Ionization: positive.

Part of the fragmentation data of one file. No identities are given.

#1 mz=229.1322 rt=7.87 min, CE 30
Mass	229.1302	184.1697
rel. int.	100.0	17.8

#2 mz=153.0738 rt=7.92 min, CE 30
Mass	153.0747	135.0634	112.0869
rel. int.	68.3	100.0	85.1

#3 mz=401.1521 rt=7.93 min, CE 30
Mass	401.1519	229.1376	229.1329	229.1299	229.1268	229.1240	229.1210
rel. int.	62.3	39.2	18.9	100.0	84.4	15.4	34.7

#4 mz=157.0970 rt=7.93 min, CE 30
Mass	157.0971	101.1072	69.0447
rel. int.	100.0	12.7	30.6

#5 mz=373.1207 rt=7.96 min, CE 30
Mass	373.1211	229.1367	229.1205
rel. int.	95.5	100.0	56.6

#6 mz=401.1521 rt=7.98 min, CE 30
Mass	401.1518	229.1342	229.1191
rel. int.	100.0	62.1	15.3

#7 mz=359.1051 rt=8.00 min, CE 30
Mass	359.1050	229.1297	116.0528	88.0214
rel. int.	100.0	99.5	82.6	39.9

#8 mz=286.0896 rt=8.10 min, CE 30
Mass	286.0895	241.2355	240.2324	229.1396	229.1353	229.1329	229.1302	229.1259	229.1235	229.1196	166.0476	143.0317	70.0652
rel. int.	100.0	52.2	10.4	33.3	64.3	18.7	22.4	12.2	58.7	27.1	23.4	9.4	12.4

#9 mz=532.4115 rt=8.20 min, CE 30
Mass	532.4103	429.3477	412.3210	411.3367	229.1300	229.1193
rel. int.	100.0	5.4	5.7	9.1	20.1	3.6

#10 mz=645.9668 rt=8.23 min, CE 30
Mass	645.9667	637.4516	636.9505	229.1456	229.1349	229.1097	133.0861	89.0595
rel. int.	100.0	45.2	15.4	25.3	39.3	18.8	26.9	47.1

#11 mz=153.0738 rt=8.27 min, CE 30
Mass	153.0744	135.0632	112.0870	95.0603
rel. int.	82.8	100.0	49.9	26.9

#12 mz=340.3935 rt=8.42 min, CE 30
Mass	340.3936	323.2052	322.2487	229.1360	209.1646	89.0595	60.0808	57.0699
rel. int.	100.0	17.2	11.1	7.8	10.5	16.6	10.8	6.4
